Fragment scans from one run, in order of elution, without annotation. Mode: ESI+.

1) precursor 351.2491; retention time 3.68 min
#MZ | INTENSITY [%]
349.1970 | 100
335.2197 | 24
333.2055 | 31
331.2377 | 15
317.2045 | 15
257.1123 | 15
207.1429 | 15
193.1554 | 15
187.0726 | 17
181.0845 | 17
181.0550 | 15
139.0458 | 15
137.0253 | 16
133.1043 | 15

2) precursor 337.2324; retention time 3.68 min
#MZ | INTENSITY [%]
335.2090 | 100
335.1930 | 94
330.1928 | 61
278.1588 | 61
250.1528 | 61
227.1607 | 69
209.0942 | 80
206.0722 | 100
188.0964 | 64
169.0848 | 58
151.1151 | 58
138.1353 | 64
136.0658 | 64
95.0842 | 61

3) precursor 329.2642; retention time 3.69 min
#MZ | INTENSITY [%]
295.1900 | 15
271.1015 | 12
270.0992 | 9
241.1580 | 12
223.0650 | 9
209.1553 | 11
192.0958 | 9
185.1144 | 13
171.1203 | 9
166.1273 | 14
163.1223 | 19
149.0599 | 100
147.1141 | 12
105.0322 | 30

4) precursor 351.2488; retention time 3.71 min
#MZ | INTENSITY [%]
349.1972 | 100
349.1672 | 30
333.1040 | 16
309.2113 | 14
272.1010 | 18
249.1383 | 25
211.1347 | 17
205.1629 | 15
139.1162 | 16
131.0844 | 19
128.0159 | 16
110.1114 | 18
107.0809 | 24
82.9184 | 16

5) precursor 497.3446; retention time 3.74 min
#MZ | INTENSITY [%]
495.2175 | 14
480.2929 | 13
479.2863 | 57
303.1752 | 11
282.1140 | 11
273.1087 | 11
259.1541 | 34
217.1075 | 22
215.1273 | 100
177.1129 | 20
155.1029 | 11
149.0603 | 16
133.0847 | 17
108.0846 | 10

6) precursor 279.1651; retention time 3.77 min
#MZ | INTENSITY [%]
261.1276 | 93
245.1568 | 47
238.1010 | 47
237.0876 | 80
225.0922 | 59
223.0820 | 60
219.0807 | 45
211.0757 | 89
199.0724 | 100
198.0671 | 39
197.0682 | 51
183.0775 | 36
181.0661 | 43
177.0904 | 52

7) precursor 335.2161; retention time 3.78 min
#MZ | INTENSITY [%]
322.1031 | 53
318.1786 | 58
299.2137 | 60
249.1097 | 71
215.0679 | 53
209.1183 | 78
191.1158 | 53
152.0254 | 67
151.0670 | 51
150.0640 | 100
149.0586 | 73
107.0411 | 53
106.0376 | 73
105.0345 | 58

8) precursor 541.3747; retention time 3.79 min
#MZ | INTENSITY [%]
523.3110 | 34
507.5038 | 10
453.3422 | 8
438.1517 | 8
392.2530 | 11
391.2370 | 18
352.7063 | 9
347.2060 | 18
318.6605 | 9
303.1819 | 18
259.1589 | 12
216.1308 | 9
215.1283 | 100
133.0860 | 12

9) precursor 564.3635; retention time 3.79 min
#MZ | INTENSITY [%]
376.2324 | 24
367.1321 | 23
365.1397 | 27
356.1200 | 32
355.1173 | 100
352.1091 | 23
337.1056 | 33
326.6975 | 24
323.0912 | 36
235.0732 | 22
211.0720 | 34
200.9893 | 23
198.0294 | 24
125.0975 | 36

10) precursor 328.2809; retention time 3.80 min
#MZ | INTENSITY [%]
296.1932 | 11
295.1906 | 100
286.2758 | 11
277.2177 | 11
277.1821 | 11
262.0643 | 9
258.0598 | 8
257.1573 | 8
245.1530 | 8
210.0784 | 8
209.1167 | 39
197.1231 | 11
149.0608 | 12
104.0671 | 9

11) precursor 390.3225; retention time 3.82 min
#MZ | INTENSITY [%]
388.3372 | 12
355.2638 | 24
354.2621 | 100
337.3036 | 12
337.2585 | 25
336.2563 | 61
308.2586 | 15
280.2350 | 17
279.2305 | 42
261.2213 | 35
243.2147 | 14
240.1638 | 16
228.1566 | 12
187.9683 | 12

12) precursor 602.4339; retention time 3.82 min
#MZ | INTENSITY [%]
586.3558 | 22
585.3465 | 51
569.3408 | 10
568.3434 | 13
567.3356 | 70
435.2567 | 14
391.2361 | 14
365.1338 | 12
303.1792 | 13
259.1536 | 20
216.1295 | 15
215.1277 | 100
133.0876 | 19
99.0441 | 10

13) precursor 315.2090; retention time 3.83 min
#MZ | INTENSITY [%]
291.1089 | 6
261.1842 | 9
230.0737 | 6
227.1045 | 6
217.0868 | 6
207.0724 | 5
168.1039 | 5
155.0336 | 6
150.0644 | 18
149.0595 | 100
146.8900 | 5
129.0708 | 6
106.0386 | 5
105.0326 | 42

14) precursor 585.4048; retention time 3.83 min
#MZ | INTENSITY [%]
583.3755 | 19
568.3394 | 10
567.3370 | 68
566.9191 | 11
480.2746 | 12
435.2672 | 13
391.2332 | 23
347.2050 | 12
303.1804 | 32
259.1484 | 19
216.1313 | 13
215.1279 | 100
177.1120 | 11
133.0897 | 16

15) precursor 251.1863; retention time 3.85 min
#MZ | INTENSITY [%]
249.1467 | 100
235.1716 | 35
234.1234 | 37
233.1528 | 65
222.1059 | 48
219.1055 | 40
207.0868 | 40
197.0852 | 35
179.1075 | 35
173.0870 | 40
151.0785 | 42
139.0787 | 42
137.0929 | 40
105.0362 | 56

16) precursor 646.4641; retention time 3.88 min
#MZ | INTENSITY [%]
630.3762 | 13
629.3731 | 39
612.3580 | 14
611.3601 | 20
532.8103 | 9
435.2661 | 13
303.1803 | 13
259.1536 | 12
216.1284 | 14
215.1283 | 100
197.1192 | 12
107.0872 | 11
97.0984 | 11
91.0534 | 10

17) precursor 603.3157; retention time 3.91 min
#MZ | INTENSITY [%]
367.1355 | 7
366.1351 | 19
365.1939 | 4
365.1359 | 100
261.1104 | 16

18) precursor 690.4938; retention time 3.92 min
#MZ | INTENSITY [%]
673.3990 | 39
655.3785 | 48
524.3246 | 14
379.1750 | 12
352.1427 | 12
351.1769 | 12
349.1954 | 11
347.2062 | 20
309.1969 | 11
259.1508 | 19
241.1455 | 12
221.1382 | 11
216.1286 | 20
215.1276 | 100

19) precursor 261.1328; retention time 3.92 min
#MZ | INTENSITY [%]
259.0954 | 100
232.1045 | 68
227.1635 | 82
220.0714 | 66
217.7872 | 66
159.1148 | 68
140.0580 | 71
135.0795 | 66
133.1065 | 63
131.0866 | 63
125.0954 | 63
123.0816 | 82
117.0670 | 79
105.0674 | 63

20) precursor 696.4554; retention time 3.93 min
#MZ | INTENSITY [%]
618.3905 | 79
569.3448 | 79
554.5743 | 76
453.3253 | 79
450.8649 | 100
394.0428 | 94
383.9652 | 82
366.1394 | 76
331.1543 | 100
315.1828 | 76
298.1762 | 82
209.1171 | 76
177.1225 | 82
150.1000 | 79

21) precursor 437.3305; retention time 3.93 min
#MZ | INTENSITY [%]
435.2630 | 100
435.2379 | 88
426.2030 | 26
418.8957 | 29
362.1520 | 25
341.1822 | 29
248.1411 | 34
239.1473 | 30
239.0619 | 26
211.0651 | 25
182.0353 | 29
179.1099 | 26
143.1026 | 24
131.0046 | 27

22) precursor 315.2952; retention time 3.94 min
#MZ | INTENSITY [%]
213.2046 | 13
212.2006 | 100
150.0630 | 6
149.0596 | 51
105.0337 | 10

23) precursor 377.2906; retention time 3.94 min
#MZ | INTENSITY [%]
360.2459 | 20
359.2414 | 100
285.2026 | 10
267.1984 | 13
259.1534 | 12
249.1445 | 11
242.1800 | 10
240.1053 | 11
228.1026 | 12
218.1486 | 14
217.1415 | 32
155.1053 | 11
125.1001 | 11
122.0274 | 10

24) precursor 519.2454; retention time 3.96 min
#MZ | INTENSITY [%]
517.2634 | 55
504.3060 | 53
471.2357 | 55
359.1737 | 79
319.6568 | 55
294.1049 | 55
261.1055 | 100
246.1472 | 60
205.1229 | 53
203.0750 | 53
179.1073 | 53
152.0795 | 53
142.0226 | 51
97.0641 | 57

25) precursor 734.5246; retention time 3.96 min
#MZ | INTENSITY [%]
717.4232 | 16
699.4214 | 33
677.3669 | 17
377.2321 | 13
373.1807 | 17
316.1933 | 13
261.1102 | 19
216.1263 | 17
215.1281 | 100
211.1231 | 13
197.1204 | 20
166.0633 | 13
135.0834 | 14
125.0996 | 13

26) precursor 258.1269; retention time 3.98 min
#MZ | INTENSITY [%]
240.1333 | 16
239.1277 | 28
197.0112 | 5
179.0019 | 4
164.0786 | 14
163.0757 | 100
160.9922 | 6
106.0373 | 10
105.0332 | 43

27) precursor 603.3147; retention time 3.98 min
#MZ | INTENSITY [%]
367.1429 | 5
367.1049 | 5
366.1406 | 23
365.1361 | 100
261.1110 | 14

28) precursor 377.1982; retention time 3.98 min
#MZ | INTENSITY [%]
313.0955 | 6
295.0831 | 10
260.0984 | 5
259.1029 | 6
258.1017 | 100
179.0029 | 5
105.0335 | 6

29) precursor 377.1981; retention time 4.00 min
#MZ | INTENSITY [%]
375.2138 | 4
361.2148 | 4
313.0946 | 6
295.0826 | 16
277.0708 | 7
259.1000 | 8
258.1018 | 100
215.0219 | 6
197.0132 | 7
191.0583 | 6
105.0331 | 6

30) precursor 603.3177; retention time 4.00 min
#MZ | INTENSITY [%]
387.1416 | 4
366.1396 | 25
365.1359 | 100
261.1094 | 40

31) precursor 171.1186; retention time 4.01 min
#MZ | INTENSITY [%]
143.1067 | 13
135.0817 | 14
131.1044 | 13
130.0082 | 10
125.0964 | 11
117.0710 | 11
115.0391 | 18
111.0436 | 53
108.0882 | 12
107.0860 | 74
105.0337 | 12
101.0234 | 100
99.0438 | 58
93.0695 | 10

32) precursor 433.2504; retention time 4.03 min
#MZ | INTENSITY [%]
390.1820 | 12
389.1801 | 47
345.1531 | 5
261.1328 | 13
217.1071 | 49
173.0811 | 11
156.0741 | 10
155.0699 | 100
127.0758 | 12
113.0597 | 23
112.0479 | 7
111.0441 | 28
101.0598 | 5
99.0430 | 5

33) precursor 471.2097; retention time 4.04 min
#MZ | INTENSITY [%]
468.2779 | 25
352.1577 | 15
351.2144 | 15
332.8171 | 15
295.1900 | 16
263.0211 | 15
261.1078 | 100
244.0740 | 18
238.0823 | 15
233.0815 | 26
228.0994 | 17
172.1151 | 15
131.0797 | 18
95.0841 | 17

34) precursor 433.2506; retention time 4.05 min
#MZ | INTENSITY [%]
413.2138 | 9
401.2180 | 11
390.1834 | 7
389.1802 | 53
345.1559 | 9
227.1280 | 13
217.1058 | 35
173.0812 | 25
156.0744 | 10
155.0699 | 100
137.0598 | 12
127.0758 | 11
113.0604 | 14
111.0440 | 19

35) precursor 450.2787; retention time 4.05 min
#MZ | INTENSITY [%]
435.2112 | 5
434.2102 | 21
433.2071 | 100
155.0697 | 12
111.0440 | 5

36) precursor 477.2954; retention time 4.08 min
#MZ | INTENSITY [%]
240.1331 | 7
239.1279 | 55
164.0789 | 9
163.0759 | 100
117.0909 | 22
106.0378 | 5
105.0335 | 33

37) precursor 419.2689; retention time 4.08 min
#MZ | INTENSITY [%]
402.2213 | 34
401.2163 | 100
387.2374 | 38
383.2077 | 22
302.1412 | 15
258.1031 | 21
245.1383 | 34
231.1173 | 29
228.1364 | 17
227.1287 | 44
217.1413 | 51
213.1140 | 27
125.0948 | 15
106.0417 | 12

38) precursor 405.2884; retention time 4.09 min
#MZ | INTENSITY [%]
388.2403 | 30
387.2359 | 100
369.2283 | 40
258.1039 | 24
246.1367 | 26
245.1389 | 78
227.1261 | 58
218.1450 | 18
217.1440 | 90
199.1316 | 14
190.1140 | 16
189.1132 | 23
171.1021 | 31
97.1023 | 15

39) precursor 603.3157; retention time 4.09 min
#MZ | INTENSITY [%]
366.1396 | 25
365.1364 | 100
262.1118 | 9
261.1090 | 37

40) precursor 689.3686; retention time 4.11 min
#MZ | INTENSITY [%]
686.3563 | 100
651.3080 | 67
474.9413 | 77
455.1896 | 72
451.2321 | 77
393.2221 | 72
369.2349 | 72
365.1395 | 67
349.2071 | 72
345.1577 | 67
260.1619 | 67
250.1589 | 65
123.0794 | 67
105.0357 | 65

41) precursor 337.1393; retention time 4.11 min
#MZ | INTENSITY [%]
335.2151 | 94
335.1861 | 100
297.1024 | 53
273.1478 | 55
261.2012 | 49
231.9529 | 53
219.1036 | 55
197.1295 | 49
195.0970 | 59
188.1197 | 49
171.0733 | 49
163.1146 | 49
123.0816 | 51
108.0390 | 57

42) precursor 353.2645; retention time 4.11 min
#MZ | INTENSITY [%]
351.2127 | 100
322.1174 | 25
307.1585 | 23
306.1663 | 30
267.0994 | 26
259.0828 | 24
236.1076 | 26
220.9497 | 23
211.0911 | 26
191.1076 | 23
181.0628 | 24
125.0614 | 23
120.9951 | 23
109.1017 | 23

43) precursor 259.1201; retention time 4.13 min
#MZ | INTENSITY [%]
243.0965 | 25
231.0878 | 25
200.1722 | 61
199.1698 | 100
195.1693 | 25
195.0665 | 27
177.1251 | 28
173.0553 | 25
164.0744 | 28
139.0715 | 51
118.0931 | 27
111.0835 | 28
106.0826 | 24
105.0348 | 36

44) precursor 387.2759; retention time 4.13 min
#MZ | INTENSITY [%]
369.2287 | 84
367.2462 | 47
305.7455 | 34
227.1307 | 44
195.1026 | 36
190.1195 | 33
189.1098 | 100
183.1044 | 37
171.1025 | 78
165.0910 | 33
154.0965 | 33
129.0684 | 34
125.0982 | 82
101.0970 | 37

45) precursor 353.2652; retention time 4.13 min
#MZ | INTENSITY [%]
351.2552 | 95
351.2150 | 100
351.1801 | 82
336.6801 | 70
317.2085 | 55
303.1472 | 52
286.0996 | 52
285.1218 | 64
235.1341 | 50
233.1445 | 68
222.1542 | 52
221.1153 | 66
123.0463 | 55
113.0598 | 61

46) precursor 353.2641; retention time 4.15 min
#MZ | INTENSITY [%]
351.2099 | 100
337.2421 | 65
337.1617 | 86
321.2046 | 68
285.1823 | 70
270.1005 | 81
239.1541 | 65
239.0772 | 70
225.1662 | 65
189.1256 | 68
175.1134 | 70
173.1417 | 86
96.9935 | 62
95.0487 | 70

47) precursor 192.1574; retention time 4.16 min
#MZ | INTENSITY [%]
177.1093 | 9
176.9320 | 10
167.9786 | 16
150.9659 | 8
149.0908 | 8
145.1026 | 9
135.1165 | 19
133.1065 | 10
131.0820 | 9
119.0857 | 11
119.0485 | 100
95.0841 | 10
92.0571 | 11
91.0538 | 35

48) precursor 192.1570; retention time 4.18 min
#MZ | INTENSITY [%]
175.0305 | 28
169.9746 | 22
157.1049 | 20
152.9635 | 19
151.1468 | 23
149.0909 | 19
149.0132 | 33
141.9775 | 19
134.1016 | 23
133.1043 | 19
131.0022 | 20
128.1148 | 19
123.0464 | 21
119.0490 | 100

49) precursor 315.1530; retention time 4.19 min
#MZ | INTENSITY [%]
261.1866 | 7
261.1255 | 8
235.1404 | 8
224.1174 | 6
207.1009 | 7
202.0874 | 6
151.0686 | 6
150.0627 | 16
149.1346 | 6
149.0933 | 6
149.0598 | 100
146.0982 | 7
139.1068 | 6
105.0339 | 31

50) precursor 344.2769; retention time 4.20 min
#MZ | INTENSITY [%]
326.2336 | 30
311.2154 | 8
308.2172 | 19
251.1981 | 17
247.1087 | 7
233.1925 | 10
215.1813 | 15
164.0798 | 17
163.0750 | 100
147.1179 | 6
135.0795 | 9
120.9885 | 7
116.0640 | 6
105.0333 | 57

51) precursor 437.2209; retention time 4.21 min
#MZ | INTENSITY [%]
435.2687 | 69
378.1583 | 22
377.1572 | 100
317.1311 | 39
293.1372 | 20
287.1195 | 20
236.1342 | 26
235.1311 | 31
235.0976 | 26
227.0867 | 27
221.1330 | 19
195.0804 | 20
142.0791 | 31
119.0846 | 26

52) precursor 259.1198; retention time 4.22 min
#MZ | INTENSITY [%]
257.2444 | 100
236.0956 | 56
220.1084 | 59
203.1146 | 56
198.0155 | 56
182.0676 | 73
165.0823 | 85
164.0762 | 66
163.0747 | 73
151.1492 | 56
144.0412 | 63
118.1062 | 59
109.1018 | 54
105.0307 | 98

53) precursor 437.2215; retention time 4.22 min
#MZ | INTENSITY [%]
435.2688 | 45
435.2335 | 30
416.2382 | 22
378.1598 | 59
377.1556 | 100
317.1375 | 45
298.1660 | 20
296.0891 | 19
235.1298 | 28
227.1263 | 26
170.1152 | 18
151.1150 | 18
145.1050 | 19
121.0608 | 18

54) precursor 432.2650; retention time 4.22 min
#MZ | INTENSITY [%]
416.2395 | 15
415.2325 | 64
397.2244 | 25
296.1617 | 8
295.1562 | 22
246.1420 | 19
245.1383 | 100
235.1336 | 32
233.0809 | 8
227.1274 | 53
171.0995 | 13
155.0681 | 8
133.1009 | 9
125.0939 | 14

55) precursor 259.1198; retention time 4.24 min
#MZ | INTENSITY [%]
244.0865 | 27
236.0986 | 30
226.1250 | 27
225.1485 | 28
183.0696 | 27
181.1192 | 30
164.0797 | 100
163.0819 | 27
153.0889 | 27
147.1141 | 27
141.0905 | 38
123.0861 | 45
110.9788 | 28
103.0677 | 29

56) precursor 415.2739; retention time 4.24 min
#MZ | INTENSITY [%]
413.2079 | 25
397.2190 | 36
383.7083 | 26
379.2104 | 40
377.2480 | 33
261.1065 | 41
260.0974 | 29
259.0974 | 55
227.1273 | 100
191.0666 | 24
189.1108 | 85
171.1029 | 61
125.0964 | 24
97.0986 | 21

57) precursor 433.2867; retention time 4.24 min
#MZ | INTENSITY [%]
416.2372 | 12
415.2317 | 62
398.2242 | 7
397.2231 | 20
246.1421 | 12
245.1383 | 100
228.1322 | 8
227.1278 | 50
189.1126 | 11
171.1025 | 8
97.1022 | 4

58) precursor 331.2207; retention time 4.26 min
#MZ | INTENSITY [%]
287.1668 | 10
266.2458 | 8
235.1282 | 10
230.1188 | 8
227.2254 | 11
204.0597 | 9
187.0889 | 9
178.0912 | 13
177.0880 | 46
175.0463 | 9
150.0645 | 20
149.0594 | 100
118.0846 | 8
105.0325 | 36

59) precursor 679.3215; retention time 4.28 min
#MZ | INTENSITY [%]
471.1968 | 6
367.1518 | 7
366.1409 | 29
365.1371 | 100
338.1066 | 10
337.1051 | 39
281.1344 | 6
223.0710 | 5
195.0694 | 6
181.0523 | 5
133.0989 | 6
125.1015 | 5
115.0601 | 7
76.0028 | 5

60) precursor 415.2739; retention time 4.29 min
#MZ | INTENSITY [%]
399.2311 | 8
398.2266 | 9
397.2231 | 26
261.1100 | 13
245.1395 | 7
228.1295 | 19
227.1279 | 100
189.1126 | 52
175.1095 | 8
171.1014 | 46
142.0747 | 7
135.0780 | 7
125.0961 | 29
123.0442 | 7

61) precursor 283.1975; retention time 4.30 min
#MZ | INTENSITY [%]
249.1947 | 5
215.1168 | 5
205.1243 | 8
189.1286 | 21
174.0849 | 5
162.0972 | 4
157.0651 | 6
151.1542 | 5
147.0816 | 16
137.0975 | 8
133.0640 | 7
121.0660 | 5
108.0526 | 9
107.0492 | 100

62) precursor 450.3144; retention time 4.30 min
#MZ | INTENSITY [%]
416.2359 | 21
415.2345 | 100
398.2233 | 9
397.2196 | 28
301.1017 | 5
246.1383 | 10
245.1389 | 49
228.1295 | 5
227.1278 | 51
189.1132 | 4
125.0970 | 5
107.0850 | 5

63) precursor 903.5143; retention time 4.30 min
#MZ | INTENSITY [%]
502.2878 | 7
473.1982 | 10
472.1938 | 25
471.1901 | 100
301.0966 | 28
283.0858 | 13
281.1511 | 6
263.0817 | 20
246.0703 | 9
245.0726 | 18
227.1286 | 8
227.0596 | 26
209.0472 | 8
107.0487 | 7

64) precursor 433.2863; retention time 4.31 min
#MZ | INTENSITY [%]
431.2384 | 9
417.2383 | 7
416.2367 | 24
415.2322 | 100
398.2267 | 9
397.2215 | 31
246.1394 | 6
245.1381 | 43
241.1441 | 4
228.1304 | 11
227.1283 | 75
189.1138 | 4
171.1011 | 10

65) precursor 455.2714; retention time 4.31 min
#MZ | INTENSITY [%]
453.2651 | 100
453.1720 | 67
306.1770 | 42
303.1752 | 44
294.0913 | 42
261.1088 | 72
254.1370 | 42
248.0912 | 42
229.1337 | 42
211.0797 | 42
209.1517 | 47
175.1121 | 42
139.0739 | 51
130.0393 | 46

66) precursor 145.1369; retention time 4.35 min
#MZ | INTENSITY [%]
142.9647 | 15
127.1101 | 36
125.1038 | 16
122.0208 | 18
117.0915 | 100
115.0757 | 50
109.9737 | 19
109.1013 | 79
107.0876 | 15
106.0725 | 18
104.0744 | 16
103.0747 | 96
99.0782 | 15
99.0406 | 21

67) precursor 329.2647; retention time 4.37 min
#MZ | INTENSITY [%]
311.2198 | 27
295.2253 | 11
294.2108 | 13
293.2102 | 56
291.1934 | 12
195.1393 | 17
167.1017 | 13
161.1401 | 11
157.1218 | 40
155.1084 | 12
149.0605 | 100
139.1103 | 19
109.1038 | 9
105.0335 | 28

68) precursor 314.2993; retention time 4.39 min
#MZ | INTENSITY [%]
281.2108 | 7
278.2542 | 17
243.1057 | 7
230.1880 | 7
195.1692 | 10
193.0502 | 6
167.1101 | 8
149.0593 | 100
143.1120 | 8
125.0975 | 10
119.0891 | 6
106.0335 | 12
105.0694 | 7
105.0327 | 33

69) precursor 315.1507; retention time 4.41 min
#MZ | INTENSITY [%]
295.2274 | 10
278.2148 | 11
207.0892 | 7
201.1612 | 7
186.0567 | 7
185.0763 | 7
181.0885 | 7
150.0612 | 31
149.0883 | 7
149.0601 | 100
141.0904 | 7
129.0955 | 7
106.0365 | 12
105.0325 | 34

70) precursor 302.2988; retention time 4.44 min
#MZ | INTENSITY [%]
284.2596 | 21
270.1397 | 6
268.2532 | 7
267.2509 | 25
266.2470 | 100
249.2217 | 6
236.2379 | 37
205.0572 | 6
203.1117 | 5
200.1984 | 5
183.1748 | 12
161.0542 | 5
147.1173 | 6
107.0732 | 7

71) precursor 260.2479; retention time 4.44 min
#MZ | INTENSITY [%]
243.2236 | 13
242.2146 | 22
240.0804 | 12
216.0858 | 11
207.1322 | 13
200.1715 | 25
199.1694 | 70
165.0629 | 12
137.0950 | 12
112.9837 | 14
106.0865 | 100
106.0417 | 12
95.0841 | 11
91.0564 | 11

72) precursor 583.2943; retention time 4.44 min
#MZ | INTENSITY [%]
581.2892 | 40
442.2187 | 49
386.6541 | 38
346.1283 | 41
328.1149 | 40
265.1568 | 56
261.1093 | 47
219.0977 | 36
167.1101 | 41
164.1013 | 36
155.0656 | 37
133.0853 | 100
123.0772 | 37
95.0495 | 34

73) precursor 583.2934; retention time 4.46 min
#MZ | INTENSITY [%]
581.3660 | 77
442.1311 | 90
376.0860 | 44
365.1401 | 56
351.1735 | 65
327.2106 | 63
267.1568 | 53
237.1476 | 50
231.0577 | 44
177.1114 | 68
146.0928 | 100
133.0874 | 82
131.0684 | 79
115.0622 | 52

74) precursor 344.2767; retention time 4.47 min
#MZ | INTENSITY [%]
314.0368 | 7
265.1827 | 8
251.1254 | 6
227.1396 | 7
226.2185 | 18
177.0908 | 7
164.0775 | 21
163.0755 | 100
161.1376 | 6
149.1346 | 7
145.1002 | 8
113.1022 | 7
106.0370 | 10
105.0339 | 63

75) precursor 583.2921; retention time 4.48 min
#MZ | INTENSITY [%]
581.3669 | 100
562.3923 | 40
534.3069 | 38
523.2167 | 45
506.0013 | 35
471.2784 | 38
412.6888 | 39
347.1783 | 40
267.1576 | 71
245.1342 | 37
239.1632 | 34
201.1302 | 48
195.0776 | 39
95.0453 | 51

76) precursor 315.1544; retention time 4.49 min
#MZ | INTENSITY [%]
281.1755 | 5
278.2148 | 6
278.1817 | 4
253.0950 | 4
249.1913 | 5
210.0323 | 4
163.0764 | 6
157.1122 | 4
152.0671 | 4
150.0622 | 14
149.0595 | 100
117.0949 | 5
106.0360 | 12
105.0324 | 32

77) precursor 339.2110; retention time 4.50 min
#MZ | INTENSITY [%]
337.2398 | 5
337.1035 | 100
163.0753 | 4

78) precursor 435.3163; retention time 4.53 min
#MZ | INTENSITY [%]
433.2567 | 100
433.2209 | 41
417.2204 | 17
407.2104 | 16
400.2673 | 21
377.3323 | 18
348.1212 | 18
317.0811 | 17
295.1627 | 17
267.1223 | 17
245.1354 | 33
227.1313 | 20
171.1202 | 16
155.0681 | 15

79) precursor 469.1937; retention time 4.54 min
#MZ | INTENSITY [%]
467.2684 | 37
467.2372 | 32
374.1682 | 26
313.1741 | 27
295.1763 | 26
288.1345 | 30
261.1096 | 100
237.1108 | 28
233.0899 | 30
175.0760 | 28
150.0269 | 26
139.0574 | 26
134.1085 | 27
123.1213 | 27

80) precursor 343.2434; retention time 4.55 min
#MZ | INTENSITY [%]
242.2417 | 5
241.2370 | 20
240.2322 | 100
164.0790 | 7
163.0755 | 57
109.1017 | 4
105.0332 | 29

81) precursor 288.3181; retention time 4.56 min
#MZ | INTENSITY [%]
286.2931 | 69
268.1501 | 19
266.0851 | 18
255.1203 | 21
249.0470 | 21
241.2328 | 100
240.2309 | 55
219.1360 | 21
217.1158 | 22
193.1608 | 18
184.0851 | 28
113.0592 | 36
106.0856 | 58
95.0473 | 19

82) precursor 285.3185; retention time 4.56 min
#MZ | INTENSITY [%]
255.1743 | 9
247.1430 | 9
247.0961 | 9
241.2346 | 29
240.2320 | 100
226.1548 | 9
218.1512 | 9
198.0546 | 9
186.1165 | 9
169.0794 | 8
141.9594 | 9
113.0614 | 13
107.0843 | 8
103.0777 | 15

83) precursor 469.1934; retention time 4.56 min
#MZ | INTENSITY [%]
467.2536 | 70
467.1098 | 93
466.2724 | 68
453.3395 | 78
453.2490 | 65
451.2998 | 85
351.2292 | 75
287.1430 | 65
280.2315 | 65
261.1092 | 100
254.0987 | 60
180.1144 | 78
173.0961 | 70
151.1076 | 62

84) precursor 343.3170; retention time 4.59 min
#MZ | INTENSITY [%]
241.2351 | 14
240.2322 | 100
163.0754 | 20
105.0329 | 8

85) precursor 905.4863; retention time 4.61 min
#MZ | INTENSITY [%]
849.0433 | 64
832.7048 | 61
802.5020 | 61
755.5720 | 61
731.7119 | 66
601.2387 | 100
590.5690 | 59
530.2981 | 64
473.2150 | 61
410.7566 | 59
316.1222 | 66
147.1116 | 59
143.0678 | 61
133.0896 | 70

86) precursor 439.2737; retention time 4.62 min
#MZ | INTENSITY [%]
437.2573 | 100
436.2721 | 56
373.1190 | 54
365.2272 | 62
299.2070 | 52
253.1414 | 98
251.1190 | 52
230.1187 | 69
176.1580 | 50
171.0994 | 52
153.0987 | 54
141.9561 | 58
141.1164 | 56
105.0327 | 50

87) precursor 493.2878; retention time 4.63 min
#MZ | INTENSITY [%]
454.3484 | 78
398.6857 | 64
385.1855 | 78
361.2067 | 64
337.6841 | 67
289.1329 | 64
253.0983 | 69
228.1324 | 64
219.1419 | 64
197.1296 | 61
180.0504 | 61
163.1121 | 61
133.0987 | 100
127.0739 | 81

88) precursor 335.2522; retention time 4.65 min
#MZ | INTENSITY [%]
333.1711 | 24
316.2892 | 22
287.2003 | 25
253.0635 | 24
230.1096 | 27
228.1024 | 22
224.1024 | 22
205.0885 | 23
204.0705 | 24
150.0620 | 85
149.0609 | 100
131.0706 | 23
108.0886 | 21
105.0331 | 22

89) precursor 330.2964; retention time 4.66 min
#MZ | INTENSITY [%]
311.0526 | 10
295.1893 | 15
277.2189 | 13
277.1724 | 8
260.2137 | 9
259.2108 | 11
237.1077 | 9
231.1754 | 8
189.1134 | 13
177.1633 | 15
149.0599 | 100
114.0811 | 9
113.0937 | 9
105.0336 | 15

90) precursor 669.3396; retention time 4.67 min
#MZ | INTENSITY [%]
667.3995 | 100
667.3539 | 72
631.3477 | 87
585.6702 | 74
490.1438 | 74
392.9109 | 69
379.0024 | 92
353.1972 | 100
353.0798 | 85
211.1287 | 69
209.0481 | 72
169.0985 | 100
143.0739 | 67
97.0307 | 74

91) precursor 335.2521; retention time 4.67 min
#MZ | INTENSITY [%]
333.1984 | 84
333.1685 | 59
323.1210 | 55
242.0901 | 55
233.1597 | 59
233.1051 | 55
215.0292 | 52
209.1171 | 61
187.1377 | 68
152.1211 | 52
150.0654 | 75
149.0577 | 100
106.0335 | 84
105.0674 | 52

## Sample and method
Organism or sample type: Homo sapiens
MS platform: maXis
Material: skin swab
Title: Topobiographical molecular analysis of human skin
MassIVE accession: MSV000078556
